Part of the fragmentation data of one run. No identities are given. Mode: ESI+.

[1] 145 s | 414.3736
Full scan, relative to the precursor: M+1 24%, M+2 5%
60.082 20 / 85.030 100 / 123.117 3 / 144.107 3 / 235.246 3 / 253.262 3 / 355.295 13 / 386.337 3 / 414.371 60

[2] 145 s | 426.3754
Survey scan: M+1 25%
60.083 11 / 85.030 100 / 144.105 3 / 247.251 2 / 265.264 4 / 367.294 6 / 426.375 94

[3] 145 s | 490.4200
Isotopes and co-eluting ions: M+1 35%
60.082 4 / 85.032 28 / 125.005 3 / 144.104 3 / 184.083 3 / 247.253 3 / 265.264 6 / 269.183 3 / 367.291 5 / 426.372 100 / 490.426 13

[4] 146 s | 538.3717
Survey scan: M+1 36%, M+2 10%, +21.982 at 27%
73.047 3 / 80.910 3 / 86.096 6 / 96.912 3 / 141.900 3 / 147.071 8 / 147.189 3 / 148.066 3 / 149.057 3 / 184.079 100 / 186.085 3 / 195.163 3 / 207.038 3 / 208.152 3 / 223.069 6 / 225.068 3 / 266.274 3 / 277.986 3 / 281.066 18 / 282.052 6 / 283.067 14 / 283.292 3 / 297.088 3 / 300.075 3 / 312.898 3 / 417.059 11 / 490.423 11 / 505.141 8

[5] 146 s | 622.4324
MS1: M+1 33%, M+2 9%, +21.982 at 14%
86.100 3 / 184.079 100 / 538.430 3 / 610.696 3 / 622.432 33

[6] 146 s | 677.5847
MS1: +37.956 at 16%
86.098 3 / 125.003 3 / 184.077 100 / 185.082 3 / 380.204 3 / 538.130 3 / 620.291 3 / 622.421 9 / 677.591 20

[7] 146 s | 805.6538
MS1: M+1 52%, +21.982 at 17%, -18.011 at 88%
71.075 4 / 82.900 4 / 86.095 8 / 184.079 100 / 198.983 4 / 212.198 4 / 215.208 4 / 217.844 4 / 226.267 4 / 252.190 4 / 277.875 4 / 304.998 4 / 327.101 4 / 363.117 4 / 372.266 4 / 399.420 4 / 416.809 4 / 436.342 4 / 444.278 4 / 454.329 4 / 474.014 4 / 513.119 4 / 528.003 8 / 540.728 4 / 548.665 4 / 677.485 11 / 769.613 8 / 805.656 65

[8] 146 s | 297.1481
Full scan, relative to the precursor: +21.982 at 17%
47.070 33 / 81.048 67 / 88.078 33 / 112.025 33 / 121.078 33 / 122.075 100 / 123.083 67 / 124.089 33 / 136.070 33 / 138.857 33 / 144.050 33 / 154.056 33 / 160.044 33 / 164.075 33 / 170.205 33 / 181.123 33 / 182.077 33 / 183.870 33 / 195.130 29 / 196.148 29 / 196.814 29 / 209.915 33 / 238.113 67 / 239.081 33 / 251.193 33 / 252.201 67 / 279.090 33 / 280.127 67

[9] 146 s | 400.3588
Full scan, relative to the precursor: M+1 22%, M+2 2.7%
60.083 8 / 85.032 100 / 144.107 3 / 239.244 3 / 341.282 8 / 400.359 44

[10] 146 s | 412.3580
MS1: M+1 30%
60.083 7 / 85.030 100 / 95.089 2 / 97.103 4 / 144.105 6 / 239.244 3 / 255.169 3 / 269.181 2 / 341.284 7 / 353.284 7 / 400.359 56 / 412.356 35

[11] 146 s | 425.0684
55.053 4 / 60.082 17 / 66.093 4 / 85.030 100 / 86.036 17 / 110.106 4 / 110.951 4 / 111.081 4 / 114.902 4 / 115.083 4 / 144.099 4 / 145.113 4 / 155.075 4 / 158.066 4 / 166.139 4 / 179.144 4 / 182.987 4 / 195.185 4 / 208.180 4 / 210.199 4 / 210.859 4 / 236.150 4 / 246.237 9 / 254.151 4 / 258.299 4 / 297.216 9 / 307.056 9 / 412.356 33

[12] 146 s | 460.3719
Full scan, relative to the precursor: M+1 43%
59.061 33 / 85.029 100 / 86.102 67 / 124.994 33 / 184.077 67 / 191.085 33 / 199.130 33 / 220.115 33 / 238.013 33 / 258.322 33 / 286.911 29 / 287.082 29 / 289.722 29 / 309.294 33 / 321.190 33 / 332.248 33 / 347.093 33 / 352.305 33 / 367.043 67 / 369.276 33 / 375.190 33 / 418.969 33 / 424.349 33 / 425.183 33 / 425.374 67 / 450.425 33 / 450.738 33 / 460.367 100

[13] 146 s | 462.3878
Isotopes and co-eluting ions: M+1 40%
46.982 3 / 48.995 3 / 59.040 3 / 60.083 6 / 67.053 3 / 73.047 3 / 81.049 3 / 86.096 10 / 89.030 3 / 125.006 10 / 147.073 6 / 150.060 3 / 156.985 3 / 166.065 3 / 184.081 100 / 187.855 3 / 189.097 3 / 198.028 3 / 209.142 3 / 212.954 3 / 246.017 3 / 249.035 3 / 263.750 3 / 341.025 23 / 359.775 6 / 429.089 10 / 460.364 6 / 462.389 68

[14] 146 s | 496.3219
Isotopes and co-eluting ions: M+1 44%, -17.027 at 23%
85.032 6 / 86.098 13 / 96.929 6 / 124.997 6 / 184.079 100 / 201.084 6 / 210.133 6 / 211.163 6 / 213.872 6 / 223.116 13 / 228.199 6 / 266.042 6 / 271.202 6 / 273.268 6 / 291.133 6 / 303.092 6 / 313.049 6 / 325.284 6 / 327.093 6 / 353.221 6 / 355.303 13 / 393.304 6 / 415.313 6 / 444.159 6 / 452.390 6 / 461.214 6 / 462.392 26 / 479.153 6

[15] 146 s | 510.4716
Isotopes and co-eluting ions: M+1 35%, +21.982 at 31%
85.029 22 / 118.118 5 / 144.104 5 / 145.843 5 / 148.995 5 / 154.201 5 / 182.971 5 / 184.079 72 / 188.069 5 / 200.914 5 / 207.149 5 / 223.998 5 / 247.083 5 / 248.053 5 / 255.892 5 / 265.264 5 / 274.040 5 / 280.169 5 / 292.753 5 / 302.016 5 / 304.071 5 / 311.207 5 / 321.148 5 / 338.321 11 / 339.293 11 / 348.086 5 / 353.284 5 / 510.464 100

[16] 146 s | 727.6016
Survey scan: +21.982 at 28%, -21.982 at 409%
62.093 8 / 75.980 8 / 83.067 8 / 86.099 16 / 151.998 8 / 159.987 8 / 183.177 8 / 184.083 24 / 238.050 8 / 240.753 8 / 258.929 8 / 269.197 8 / 281.868 8 / 342.030 8 / 359.991 8 / 362.705 8 / 428.708 8 / 434.530 8 / 437.753 8 / 455.114 8 / 482.658 8 / 510.490 24 / 522.460 8 / 528.465 8 / 537.537 8 / 544.519 16 / 668.523 24 / 727.604 100

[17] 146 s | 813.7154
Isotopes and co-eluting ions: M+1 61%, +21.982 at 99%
143.829 4 / 146.040 4 / 159.068 4 / 184.077 100 / 185.084 4 / 186.083 8 / 194.777 4 / 204.894 4 / 214.273 4 / 216.895 4 / 221.019 4 / 225.844 4 / 256.223 4 / 280.885 4 / 301.342 4 / 362.694 4 / 367.070 4 / 393.179 4 / 395.325 4 / 408.774 4 / 432.187 4 / 438.338 4 / 726.498 8 / 755.580 8 / 795.528 8 / 811.547 8 / 811.695 17 / 813.714 58

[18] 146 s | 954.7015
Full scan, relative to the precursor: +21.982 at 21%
51.994 20 / 71.024 20 / 109.137 20 / 125.926 20 / 128.013 20 / 184.083 20 / 184.192 20 / 191.190 20 / 211.245 20 / 325.246 20 / 355.337 20 / 361.980 20 / 371.399 20 / 401.434 20 / 401.727 20 / 403.808 20 / 405.391 20 / 417.748 20 / 417.995 40 / 422.255 20 / 468.566 20 / 480.000 20 / 531.283 20 / 571.820 20 / 710.522 40 / 813.714 60 / 823.602 60 / 954.709 100

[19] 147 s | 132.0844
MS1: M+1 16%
41.940 29 / 42.925 29 / 43.036 29 / 44.051 67 / 44.998 29 / 50.017 29 / 50.972 29 / 53.039 29 / 53.924 29 / 58.069 29 / 58.999 33 / 62.931 100 / 63.993 29 / 67.053 29 / 68.048 29 / 68.941 29 / 69.070 33 / 70.067 29 / 71.100 29 / 72.083 67 / 77.042 33 / 86.100 67 / 87.022 33 / 95.055 29 / 104.054 33 / 105.031 33 / 115.059 100 / 117.060 67

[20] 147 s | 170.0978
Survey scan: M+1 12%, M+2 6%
56.051 6 / 81.047 4 / 82.053 8 / 83.062 52 / 93.046 30 / 110.075 100 / 121.041 2 / 134.066 2

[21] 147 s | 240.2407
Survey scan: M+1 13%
56.055 16 / 57.069 16 / 73.036 16 / 81.044 32 / 82.052 16 / 83.060 49 / 88.023 16 / 89.059 16 / 92.047 16 / 93.047 16 / 97.028 16 / 98.000 16 / 98.983 49 / 107.048 16 / 109.027 16 / 110.075 100 / 112.077 16 / 134.063 16 / 147.919 14 / 148.046 14 / 148.150 14 / 152.054 16 / 170.075 16 / 180.839 32 / 206.163 16 / 210.072 16 / 222.111 16 / 240.243 16

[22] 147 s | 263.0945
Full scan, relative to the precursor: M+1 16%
58.995 6 / 86.008 97 / 86.993 2 / 88.044 2 / 91.057 2 / 97.069 2 / 100.023 17 / 105.002 4 / 115.057 2 / 117.059 5 / 118.068 10 / 130.069 21 / 131.062 2 / 132.017 100 / 136.067 2 / 142.068 3 / 143.075 7 / 144.083 8 / 146.035 3 / 148.025 4 / 157.084 2 / 158.087 31 / 159.095 2 / 167.081 3 / 168.085 2 / 173.037 6 / 174.042 76 / 176.054 8

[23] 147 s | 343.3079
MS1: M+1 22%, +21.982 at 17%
70.062 3 / 83.086 3 / 86.009 5 / 95.089 4 / 132.014 7 / 141.106 3 / 158.096 3 / 169.101 3 / 174.036 5 / 183.179 3 / 240.241 100 / 241.014 3

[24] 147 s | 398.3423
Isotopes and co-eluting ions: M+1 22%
60.081 10 / 85.030 100 / 144.105 5 / 237.227 2 / 339.268 6 / 398.340 44

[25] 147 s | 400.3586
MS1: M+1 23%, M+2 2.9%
60.082 7 / 85.030 100 / 144.107 2 / 239.244 3 / 341.279 6 / 400.356 42

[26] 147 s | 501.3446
60.081 7 / 83.086 2 / 85.030 80 / 86.042 2 / 122.075 39 / 144.110 3 / 239.248 10 / 257.263 3 / 341.279 28 / 357.715 2 / 380.273 11 / 400.356 100

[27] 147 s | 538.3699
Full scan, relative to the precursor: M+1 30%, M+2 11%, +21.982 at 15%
64.074 3 / 90.093 3 / 122.079 6 / 147.069 6 / 148.070 3 / 149.070 3 / 162.162 3 / 171.831 6 / 184.077 100 / 223.065 6 / 225.045 3 / 228.225 3 / 258.261 3 / 281.066 10 / 282.059 6 / 282.904 3 / 283.067 20 / 298.956 6 / 299.272 3 / 318.050 3 / 328.992 3 / 334.290 3 / 341.046 3 / 343.031 10 / 417.047 13 / 501.357 6 / 505.119 13 / 538.378 13

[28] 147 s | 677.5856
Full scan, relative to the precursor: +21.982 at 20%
86.098 3 / 184.079 100 / 185.078 3 / 538.348 3 / 677.584 14

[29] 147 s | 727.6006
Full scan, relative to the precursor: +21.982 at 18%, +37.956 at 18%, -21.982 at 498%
53.006 10 / 57.035 5 / 68.942 5 / 86.103 15 / 117.836 5 / 133.957 5 / 146.984 5 / 184.077 27 / 185.088 10 / 290.320 5 / 368.040 5 / 375.707 5 / 380.248 5 / 386.845 5 / 403.724 5 / 411.042 5 / 412.405 5 / 439.000 5 / 449.999 5 / 453.353 5 / 473.088 5 / 487.278 5 / 544.539 5 / 551.223 5 / 573.949 5 / 668.527 40 / 677.540 10 / 727.601 100

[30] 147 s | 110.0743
42.021 25 / 43.052 21 / 46.053 21 / 46.912 21 / 47.946 21 / 51.047 21 / 52.002 21 / 53.956 21 / 56.054 25 / 58.085 21 / 61.992 21 / 62.993 25 / 65.042 21 / 66.037 25 / 67.050 21 / 68.031 21 / 69.886 21 / 70.889 21 / 72.923 21 / 78.027 21 / 79.077 21 / 81.058 21 / 82.053 100 / 83.067 50 / 83.923 21 / 84.877 21 / 91.025 21 / 93.050 50

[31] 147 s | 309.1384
59.060 22 / 70.051 11 / 80.953 11 / 87.026 11 / 91.057 22 / 98.978 11 / 100.047 22 / 101.048 11 / 102.041 11 / 104.055 22 / 113.033 11 / 122.073 11 / 123.050 11 / 128.058 99 / 136.074 34 / 137.072 11 / 146.069 11 / 147.030 11 / 153.067 11 / 160.080 22 / 162.930 11 / 164.066 11 / 165.103 11 / 174.060 100 / 177.111 22 / 223.985 22 / 247.120 22 / 263.128 34

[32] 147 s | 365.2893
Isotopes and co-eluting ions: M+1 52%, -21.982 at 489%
41.943 33 / 47.955 33 / 54.989 29 / 59.063 29 / 60.081 33 / 100.040 33 / 107.972 33 / 115.024 67 / 136.084 33 / 153.083 33 / 177.002 67 / 209.240 33 / 224.072 33 / 232.874 33 / 240.238 67 / 247.034 33 / 262.082 29 / 262.221 33 / 262.706 29 / 273.854 33 / 279.988 33 / 307.071 33 / 307.283 100 / 329.079 33 / 344.099 33 / 347.120 33 / 356.697 33 / 357.781 33

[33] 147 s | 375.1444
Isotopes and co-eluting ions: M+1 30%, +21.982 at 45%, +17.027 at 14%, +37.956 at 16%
41.041 33 / 69.037 33 / 79.929 33 / 85.036 33 / 89.902 33 / 94.056 33 / 97.030 67 / 115.042 33 / 123.094 33 / 131.015 67 / 136.044 33 / 145.084 33 / 146.084 33 / 148.967 67 / 172.097 33 / 182.020 33 / 195.934 33 / 200.085 33 / 241.866 33 / 242.100 33 / 243.096 100 / 257.065 33 / 262.201 33 / 263.297 33 / 273.082 33 / 330.360 67 / 339.115 67 / 375.149 100

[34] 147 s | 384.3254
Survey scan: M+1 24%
40.997 14 / 60.084 14 / 83.090 14 / 85.030 100 / 102.921 14 / 127.059 14 / 136.064 29 / 210.082 14 / 215.072 14 / 232.831 14 / 241.226 12 / 243.096 12 / 245.746 12 / 247.189 12 / 248.204 12 / 248.782 12 / 249.852 12 / 251.120 12 / 255.207 12 / 255.978 14 / 256.272 14 / 256.932 12 / 298.259 14 / 308.802 14 / 325.251 29 / 343.102 14 / 367.151 14 / 377.450 14

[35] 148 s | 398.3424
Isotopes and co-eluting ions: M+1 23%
60.083 9 / 85.030 100 / 144.105 3 / 219.222 2 / 237.233 3 / 339.262 4 / 398.343 37

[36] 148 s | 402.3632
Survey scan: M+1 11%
60.085 6 / 71.086 2 / 85.030 100 / 86.035 20 / 87.036 7 / 95.089 3 / 109.102 3 / 135.116 2 / 144.107 2 / 145.111 3 / 200.104 2 / 219.224 2 / 237.233 2 / 240.247 2 / 255.171 3 / 269.190 2 / 298.026 2 / 339.268 10 / 342.280 3 / 343.281 6 / 398.343 47 / 402.358 34

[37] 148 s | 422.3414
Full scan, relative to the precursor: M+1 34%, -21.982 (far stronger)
60.084 26 / 67.055 13 / 71.009 6 / 73.083 6 / 81.073 13 / 85.032 32 / 86.034 19 / 87.034 13 / 95.092 13 / 109.105 13 / 121.104 6 / 123.119 26 / 130.076 6 / 135.087 6 / 136.062 13 / 144.109 13 / 149.022 13 / 156.085 13 / 163.809 6 / 163.954 6 / 170.917 6 / 223.145 13 / 227.213 13 / 239.246 13 / 279.236 13 / 349.133 13 / 402.358 19 / 422.336 100

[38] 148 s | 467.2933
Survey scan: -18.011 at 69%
41.950 33 / 46.899 33 / 67.059 33 / 111.056 33 / 136.056 33 / 144.107 67 / 155.019 67 / 171.136 33 / 173.138 33 / 180.186 33 / 227.188 33 / 229.788 33 / 253.936 33 / 263.744 33 / 278.872 29 / 280.169 29 / 282.163 33 / 289.170 33 / 292.013 33 / 313.288 100 / 316.970 33 / 329.217 29 / 329.390 29 / 359.932 33 / 415.923 33 / 422.333 67 / 431.483 33 / 438.821 33

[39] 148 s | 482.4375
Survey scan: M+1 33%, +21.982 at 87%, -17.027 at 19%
60.080 7 / 72.080 4 / 74.986 4 / 85.030 21 / 120.060 4 / 127.913 4 / 144.100 4 / 144.937 4 / 177.907 4 / 191.014 4 / 193.014 4 / 198.080 4 / 207.168 4 / 219.078 4 / 231.972 4 / 237.222 4 / 263.965 4 / 283.198 7 / 297.212 7 / 309.222 4 / 311.222 7 / 313.266 4 / 313.963 4 / 321.304 4 / 341.295 11 / 353.282 7 / 417.039 7 / 482.442 100

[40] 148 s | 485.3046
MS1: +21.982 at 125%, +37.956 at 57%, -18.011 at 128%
74.091 15 / 95.110 15 / 136.067 15 / 137.069 15 / 139.857 15 / 147.087 31 / 147.991 15 / 157.084 15 / 166.079 15 / 184.072 15 / 206.111 15 / 211.223 15 / 220.224 15 / 287.914 13 / 295.207 13 / 301.716 15 / 311.259 15 / 313.288 100 / 387.777 15 / 397.261 15 / 423.359 15 / 425.806 15 / 426.308 15 / 434.524 15 / 471.408 15 / 480.939 15 / 482.269 15 / 482.442 77

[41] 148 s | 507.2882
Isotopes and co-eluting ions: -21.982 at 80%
69.933 25 / 99.036 25 / 162.932 25 / 195.012 50 / 258.057 25 / 278.119 25 / 313.286 50 / 313.808 25 / 326.011 25 / 362.344 21 / 363.107 21 / 363.265 25 / 364.018 21 / 366.276 25 / 369.074 25 / 372.342 25 / 377.152 25 / 389.221 25 / 395.403 25 / 399.106 25 / 408.024 25 / 415.215 25 / 422.327 25 / 443.153 50 / 482.207 25 / 485.156 25 / 485.317 25 / 507.291 100

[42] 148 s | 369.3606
83.053 25 / 100.075 50 / 124.865 25 / 136.069 50 / 151.060 25 / 191.177 25 / 236.096 21 / 237.118 21 / 238.262 21 / 241.759 21 / 244.138 21 / 247.974 21 / 248.769 21 / 248.920 21 / 252.094 21 / 258.098 21 / 259.892 21 / 260.238 21 / 261.010 21 / 262.303 21 / 263.162 21 / 263.890 21 / 283.287 25 / 285.309 50 / 290.153 25 / 310.281 100 / 324.357 25 / 369.357 75

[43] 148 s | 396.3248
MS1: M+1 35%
50.969 20 / 58.058 20 / 67.040 20 / 71.084 20 / 81.068 20 / 85.032 100 / 87.060 20 / 91.920 20 / 101.075 20 / 136.077 20 / 144.102 20 / 188.190 20 / 216.124 20 / 229.807 40 / 241.938 20 / 244.096 20 / 258.035 20 / 267.139 20 / 294.297 20 / 310.281 40 / 311.115 20 / 320.146 20 / 320.853 20 / 328.022 20 / 338.217 20 / 369.373 20 / 376.285 20 / 378.346 20

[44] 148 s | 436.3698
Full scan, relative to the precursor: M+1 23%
56.056 1 / 60.083 3 / 86.098 15 / 87.105 1 / 113.100 1 / 125.002 18 / 136.077 1 / 149.000 1 / 166.072 2 / 184.079 10 / 185.084 1 / 249.137 1 / 250.223 1 / 270.952 1 / 283.692 1 / 284.180 1 / 297.250 1 / 331.203 1 / 333.204 1 / 334.313 1 / 364.927 1 / 365.962 1 / 392.780 1 / 393.973 1 / 396.326 2 / 413.730 1 / 429.075 1 / 436.372 100

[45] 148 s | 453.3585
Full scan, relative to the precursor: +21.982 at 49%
40.984 5 / 71.084 11 / 85.032 5 / 114.099 11 / 120.084 5 / 123.918 5 / 125.005 11 / 136.067 16 / 137.071 16 / 140.828 5 / 146.135 5 / 148.094 5 / 178.877 5 / 184.074 5 / 209.167 11 / 226.199 5 / 227.181 11 / 228.186 11 / 276.047 5 / 316.178 5 / 322.257 31 / 339.291 5 / 340.280 11 / 343.109 5 / 384.114 5 / 435.351 99 / 436.383 100 / 453.359 72

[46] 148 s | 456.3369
65.911 7 / 71.084 7 / 85.029 100 / 86.100 7 / 99.056 7 / 111.121 13 / 131.083 7 / 136.062 13 / 139.110 7 / 146.988 13 / 149.098 7 / 182.180 7 / 196.180 13 / 208.196 7 / 259.038 7 / 277.712 7 / 295.204 7 / 310.796 7 / 368.377 7 / 377.166 7 / 386.738 7 / 397.266 61 / 408.175 7 / 426.053 7 / 429.107 7 / 435.351 13 / 438.232 7 / 453.377 13

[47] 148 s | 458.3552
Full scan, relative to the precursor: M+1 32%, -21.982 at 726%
86.096 17 / 87.103 8 / 103.080 8 / 117.105 8 / 124.009 8 / 126.953 8 / 137.099 8 / 146.940 8 / 161.095 8 / 166.848 8 / 167.111 8 / 184.083 8 / 198.846 8 / 226.743 8 / 232.084 8 / 235.265 8 / 244.857 8 / 248.237 8 / 256.005 8 / 273.228 8 / 279.250 8 / 304.888 8 / 355.173 17 / 373.172 17 / 397.269 17 / 399.274 100 / 456.416 34 / 458.358 49

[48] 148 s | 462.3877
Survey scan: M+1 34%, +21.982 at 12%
40.910 2 / 43.051 2 / 52.945 2 / 60.081 7 / 71.074 7 / 73.048 5 / 86.098 26 / 102.060 2 / 124.848 2 / 125.003 19 / 136.066 12 / 142.076 2 / 182.026 2 / 184.079 38 / 191.047 2 / 210.154 2 / 214.864 2 / 221.013 2 / 224.213 2 / 227.185 2 / 248.120 2 / 292.956 2 / 341.033 10 / 399.277 5 / 417.151 5 / 429.101 7 / 458.340 5 / 462.383 100

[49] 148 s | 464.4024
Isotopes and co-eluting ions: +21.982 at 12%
44.050 7 / 71.075 7 / 76.961 7 / 81.073 7 / 86.096 14 / 114.002 7 / 116.008 7 / 125.005 34 / 136.072 14 / 162.945 7 / 178.779 7 / 184.083 21 / 185.097 7 / 194.069 7 / 218.768 7 / 220.182 7 / 220.771 7 / 225.030 7 / 239.746 7 / 255.901 7 / 274.023 7 / 276.327 7 / 301.892 7 / 311.269 7 / 341.035 14 / 343.026 21 / 462.392 49 / 464.401 100

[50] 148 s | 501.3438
81.048 4 / 122.075 100 / 136.064 4 / 312.284 4 / 380.278 22 / 442.177 4 / 464.425 6 / 501.339 6

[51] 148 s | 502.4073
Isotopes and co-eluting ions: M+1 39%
60.085 4 / 67.054 4 / 79.054 3 / 81.072 7 / 85.030 12 / 91.059 3 / 93.073 3 / 95.086 5 / 107.089 3 / 109.107 4 / 121.103 3 / 122.075 24 / 133.103 4 / 135.118 3 / 136.066 3 / 137.143 1 / 145.109 3 / 147.126 3 / 149.136 3 / 161.136 6 / 173.142 3 / 175.152 3 / 313.281 3 / 361.253 3 / 380.286 3 / 381.276 4 / 443.325 3 / 502.412 100

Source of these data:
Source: Homo sapiens
Instrument: ABI Sciex 6600 TripleTOF
Preparation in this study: Cells extracted with acetonitrile:methanol:water 2:2:1 with labeled internal standards, homogenized, sonicated, dried, reconstituted in 50% acetonitrile; HILIC (BEH Amide) UPLC with TripleTOF 6600 IDA, positive mode.
Strain: MCF-7
Genotype: wild type
Material: breast cancer cells
Run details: chromatography: Reversed phase; ACQUITY UPLC BEH Amide (100 x 2.1mm,1.7um)
Data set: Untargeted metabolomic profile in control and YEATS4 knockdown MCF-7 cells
